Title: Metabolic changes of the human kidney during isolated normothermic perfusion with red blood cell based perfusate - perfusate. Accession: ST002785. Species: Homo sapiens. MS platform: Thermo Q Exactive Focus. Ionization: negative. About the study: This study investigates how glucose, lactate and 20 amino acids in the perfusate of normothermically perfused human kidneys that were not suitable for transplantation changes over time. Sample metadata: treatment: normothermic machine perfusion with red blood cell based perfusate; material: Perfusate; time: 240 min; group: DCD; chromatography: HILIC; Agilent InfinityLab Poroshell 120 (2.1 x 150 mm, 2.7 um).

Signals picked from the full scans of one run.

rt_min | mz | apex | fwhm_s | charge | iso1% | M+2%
2.06 | 221.155 | 5.8e4 | 4 | - | - | -
2.06 | 171.831 | 4.7e4 | 34 | - | - | -
2.06 | 220.146 | 3.4e4 | 4 | - | - | -
2.07 | 149.108 | 2.4e5 | 80 | 1 | 10 | -
2.07 | 236.105 | 9.8e4 | 4 | - | - | -
2.07 | 141.092 | 9.3e4 | 12 | - | - | -
2.07 | 74.033 | 3.1e4 | 132 | - | - | -
2.07 | 178.815 | 3.0e4 | 6 | - | - | -
2.07 | 193.108 | 2.4e5 | 4 | 1 | 9 | -
2.07 | 248.973 | 1.9e5 | 47 | - | - | -
2.07 | 155.108 | 6.1e4 | 8 | - | - | -
2.07 | 137.072 | 4.0e4 | 34 | - | - | -
2.07 | 134.936 | 3.0e4 | 5 | - | - | -
2.07 | 495.405 | 2.9e4 | 5 | - | - | -
2.07 | 203.129 | 2.9e4 | 5 | - | - | -
2.08 | 167.837 | 6.9e4 | 13 | - | - | -
2.08 | 231.803 | 3.6e4 | 18 | - | - | -
2.09 | 192.911 | 1.1e5 | 19 | - | - | -
2.09 | 136.877 | 1.0e5 | 9 | - | - | -
2.09 | 153.868 | 6.8e4 | 17 | - | - | -
2.09 | 127.001 | 5.1e4 | 11 | - | - | -
2.09 | 155.866 | 4.6e4 | 9 | - | - | -
2.09 | 575.468 | 3.6e4 | 8 | - | - | -
2.09 | 125.900 | 3.6e4 | 9 | - | - | -
2.09 | 595.494 | 1.2e5 | 7 | 1 | 36 | -
2.09 | 138.875 | 9.8e4 | 9 | - | - | -
2.09 | 169.834 | 8.8e4 | 24 | - | - | -
2.09 | 140.872 | 4.7e4 | 9 | - | - | -
2.09 | 228.804 | 4.0e4 | 11 | - | - | -
2.10 | 236.799 | 4.3e4 | 21 | - | - | -
2.10 | 447.348 | 3.2e4 | 7 | - | - | -
2.10 | 539.431 | 3.1e4 | 7 | - | - | -
2.11 | 188.951 | 3.3e4 | 6 | - | - | -
2.12 | 196.903 | 8.2e4 | 17 | - | - | -
2.12 | 230.801 | 5.4e4 | 14 | - | - | -
2.12 | 234.803 | 4.0e4 | 14 | - | - | -
2.12 | 445.332 | 3.0e4 | 8 | - | - | -
2.13 | 185.118 | 4.9e4 | 18 | - | - | -
2.13 | 593.478 | 7.0e4 | 8 | 1 | 41 | -
2.14 | 101.061 | 2.5e5 | 15 | 1 | 5 | -
2.14 | 232.801 | 3.4e4 | 6 | - | - | -
2.14 | 127.076 | 3.0e4 | 21 | - | - | -
2.15 | 193.854 | 3.0e4 | 21 | - | - | -
2.15 | 196.855 | 2.9e4 | 14 | - | - | -
2.16 | 184.858 | 3.4e4 | 72 | - | - | -
2.17 | 165.092 | 3.8e4 | 10 | - | - | -
2.18 | 178.859 | 1.6e5 | 101 | - | - | -
2.18 | 177.860 | 1.5e5 | 109 | - | - | -
2.18 | 180.856 | 4.6e4 | 100 | - | - | -
2.18 | 162.934 | 3.7e4 | 38 | - | - | -
2.18 | 232.801 | 2.8e4 | 8 | - | - | -
2.18 | 176.859 | 1.1e5 | 100 | - | - | -
2.18 | 183.934 | 3.1e4 | 28 | - | - | -
2.20 | 182.861 | 9.2e4 | 109 | - | - | -
2.20 | 182.856 | 7.2e4 | 101 | - | - | -
2.21 | 180.859 | 2.3e5 | 109 | - | - | -
2.21 | 204.942 | 3.7e4 | 28 | - | - | -
2.22 | 179.860 | 8.5e4 | 107 | - | - | -
2.22 | 221.118 | 2.8e4 | 14 | - | - | -
2.24 | 125.900 | 2.8e4 | 7 | - | - | -
2.25 | 174.861 | 1.5e5 | 101 | - | - | -
2.30 | 179.857 | 4.0e4 | 73 | - | - | -
2.32 | 272.883 | 3.0e4 | 46 | - | - | -
2.32 | 453.176 | 2.2e5 | 18 | - | - | -
2.33 | 204.976 | 6.5e4 | 14 | - | - | -
2.34 | 454.180 | 5.3e4 | 17 | - | - | -
2.34 | 116.080 | 4.6e4 | 22 | - | - | -
2.34 | 229.020 | 4.0e4 | 17 | - | - | -
2.35 | 168.999 | 9.3e4 | 20 | - | - | -
2.36 | 136.863 | 1.7e5 | 74 | - | - | -
2.39 | 173.118 | 3.4e4 | 68 | - | - | -
2.54 | 202.051 | 3.8e4 | 16 | - | - | -
2.55 | 181.857 | 3.1e4 | 106 | - | - | -
2.57 | 187.003 | 1.8e5 | 20 | - | - | -
2.58 | 189.000 | 5.8e4 | 20 | - | - | -
2.63 | 390.140 | 1.7e5 | 46 | - | - | -
2.63 | 177.128 | 5.7e4 | 43 | - | - | -
2.64 | 127.040 | 4.3e4 | 56 | - | - | -
2.65 | 391.134 | 2.7e5 | 46 | - | - | -
2.67 | 392.137 | 6.0e4 | 20 | - | - | -
2.73 | 188.075 | 4.0e4 | 43 | - | - | -
2.86 | 151.061 | 1.4e5 | 28 | - | - | -
2.87 | 230.990 | 4.6e4 | 22 | - | - | -
2.88 | 124.991 | 2.5e5 | 45 | - | - | -
2.92 | 267.073 | 3.3e4 | 26 | - | - | -
2.93 | 216.961 | 3.5e4 | 24 | - | - | -
2.93 | 88.012 | 5.8e4 | 43 | - | - | -
2.95 | 127.017 | 2.8e4 | 20 | - | - | -
2.97 | 279.039 | 2.6e5 | 25 | - | - | -
2.97 | 281.036 | 9.1e4 | 24 | - | - | -
3.01 | 280.042 | 3.2e4 | 20 | - | - | -
3.02 | 202.928 | 5.4e4 | 107 | - | - | -
3.03 | 257.939 | 1.6e5 | 135 | - | - | -
3.08 | 189.000 | 4.4e4 | 28 | - | - | -
3.09 | 152.023 | 6.1e4 | 28 | - | - | -
3.10 | 174.059 | 1.3e5 | 68 | - | - | -
3.11 | 980.669 | 3.4e4 | 4 | - | - | -
3.16 | 198.934 | 7.6e4 | 104 | - | - | -
3.16 | 136.028 | 2.8e4 | 25 | - | - | -
3.18 | 226.004 | 4.3e4 | 69 | - | - | -
3.19 | 837.335 | 5.8e4 | 22 | - | - | -
3.19 | 236.096 | 3.2e4 | 87 | - | - | -
3.20 | 92.025 | 3.3e4 | 28 | - | - | -
3.21 | 173.005 | 1.9e5 | 27 | - | - | -
3.22 | 172.011 | 3.2e4 | 27 | - | - | -
3.24 | 136.034 | 1.0e5 | 28 | - | - | -
3.27 | 169.007 | 7.8e4 | 90 | - | - | -
3.27 | 358.979 | 4.3e4 | 20 | - | - | -
3.27 | 136.898 | 3.8e4 | 8 | - | - | -
3.29 | 839.332 | 3.2e4 | 31 | - | - | -
3.29 | 436.487 | 3.0e4 | 37 | - | - | -
3.30 | 695.996 | 4.2e4 | 16 | - | - | -
3.31 | 489.491 | 3.6e4 | 30 | - | - | -
3.31 | 329.922 | 8.4e4 | 89 | - | - | -
3.31 | 234.931 | 4.2e4 | 61 | - | - | -
3.33 | 357.981 | 4.4e4 | 32 | - | - | -
3.33 | 281.054 | 4.9e4 | 27 | - | - | -
3.33 | 427.653 | 3.0e4 | 22 | - | - | -
3.34 | 252.973 | 3.5e4 | 35 | - | - | -
3.35 | 197.958 | 8.9e4 | 63 | - | - | -
3.35 | 356.915 | 3.2e4 | 38 | - | - | -
3.35 | 784.997 | 2.9e4 | 23 | - | - | -
3.35 | 437.485 | 2.7e4 | 34 | - | - | -
3.36 | 248.979 | 1.4e5 | 33 | - | - | -
3.36 | 224.007 | 7.9e4 | 77 | - | - | -
3.36 | 258.921 | 5.8e4 | 42 | - | - | -
3.36 | 299.985 | 5.8e4 | 34 | - | - | -
3.36 | 407.988 | 5.0e4 | 31 | - | - | -
3.36 | 291.209 | 4.6e4 | 72 | - | - | -
3.36 | 837.002 | 4.1e4 | 25 | - | - | -
3.36 | 278.938 | 4.0e4 | 39 | - | - | -
3.36 | 838.999 | 4.0e4 | 19 | - | - | -
3.36 | 332.478 | 3.8e4 | 17 | - | - | -
3.36 | 944.004 | 3.4e4 | 15 | - | - | -
3.36 | 383.483 | 3.3e4 | 11 | - | - | -
3.36 | 301.982 | 1.3e5 | 38 | - | - | -
3.36 | 327.485 | 6.9e4 | 33 | - | - | -
3.36 | 497.659 | 4.3e4 | 9 | - | - | -
3.36 | 496.993 | 3.5e4 | 5 | - | - | -
3.37 | 458.995 | 3.9e4 | 27 | - | - | -
3.37 | 311.912 | 3.4e4 | 45 | - | - | -
3.39 | 259.936 | 4.7e4 | 122 | - | - | -
3.39 | 353.987 | 3.4e4 | 16 | - | - | -
3.40 | 276.931 | 9.9e4 | 43 | - | - | -
3.40 | 171.004 | 7.1e4 | 90 | - | - | -
3.40 | 411.982 | 3.5e4 | 25 | - | - | -
3.40 | 500.987 | 2.8e4 | 12 | - | - | -
3.40 | 332.915 | 1.5e5 | 82 | - | - | -
3.40 | 695.331 | 3.7e4 | 25 | - | - | -
3.40 | 408.987 | 3.3e4 | 17 | - | - | -
3.41 | 498.990 | 6.7e4 | 26 | - | - | -
3.41 | 180.947 | 3.5e4 | 34 | - | - | -
3.41 | 382.485 | 2.8e4 | 21 | - | - | -
3.41 | 356.982 | 8.9e4 | 38 | - | - | -
3.41 | 156.944 | 3.8e4 | 89 | - | - | -
3.42 | 222.080 | 5.8e4 | 81 | - | - | -
3.42 | 99.926 | 3.6e4 | 25 | - | - | -
3.43 | 199.970 | 2.2e5 | 39 | - | - | -
3.43 | 312.908 | 1.1e5 | 53 | 1 | 29 | 49
3.43 | 250.976 | 1.1e5 | 31 | - | - | -
3.43 | 462.989 | 1.7e5 | 39 | - | - | -
3.43 | 328.484 | 1.4e5 | 29 | - | - | -
3.43 | 460.992 | 1.3e5 | 38 | - | - | -
3.43 | 330.481 | 1.2e5 | 31 | - | - | -
3.43 | 354.985 | 8.8e4 | 32 | - | - | -
3.43 | 355.984 | 8.2e4 | 22 | - | - | -
3.43 | 498.324 | 6.0e4 | 25 | - | - | -
3.43 | 466.983 | 5.4e4 | 30 | - | - | -
3.43 | 515.992 | 5.2e4 | 18 | - | - | -
3.43 | 305.976 | 4.4e4 | 31 | - | - | -
3.43 | 96.987 | 4.2e4 | 27 | - | - | -
3.43 | 945.002 | 3.1e4 | 21 | - | - | -
3.43 | 491.487 | 2.7e4 | 21 | - | - | -
3.44 | 464.986 | 1.2e5 | 38 | - | - | -
3.44 | 246.982 | 9.7e4 | 33 | - | - | -
3.44 | 499.656 | 5.6e4 | 25 | - | - | -
3.44 | 176.952 | 5.0e4 | 39 | - | - | -
3.44 | 517.989 | 5.0e4 | 23 | - | - | -
3.44 | 838.667 | 4.2e4 | 26 | - | - | -
3.44 | 434.892 | 3.2e4 | 30 | - | - | -
3.45 | 94.990 | 1.3e5 | 53 | - | - | -
3.45 | 838.001 | 7.3e4 | 31 | - | - | -
3.45 | 409.986 | 7.1e4 | 29 | - | - | -
3.45 | 302.980 | 2.8e4 | 25 | - | - | -
3.45 | 500.321 | 4.8e4 | 15 | - | - | -
3.45 | 461.990 | 4.6e4 | 30 | - | - | -
3.45 | 694.664 | 4.0e4 | 16 | - | - | -
3.46 | 463.987 | 5.3e4 | 26 | - | - | -
3.46 | 199.954 | 4.2e4 | 62 | - | - | -
3.46 | 836.669 | 4.1e4 | 26 | - | - | -
3.47 | 329.482 | 1.4e5 | 39 | - | - | -
3.47 | 836.004 | 6.2e4 | 29 | - | - | -
3.47 | 490.489 | 3.6e4 | 12 | - | - | -
3.47 | 143.970 | 3.0e4 | 44 | - | - | -
3.47 | 178.949 | 7.4e4 | 36 | - | - | -
3.47 | 693.998 | 3.8e4 | 4 | - | - | -
3.48 | 331.479 | 7.5e4 | 30 | - | - | -
3.48 | 839.998 | 4.1e4 | 25 | - | - | -
3.48 | 141.973 | 3.2e4 | 25 | - | - | -
3.48 | 158.049 | 3.2e4 | 42 | - | - | -
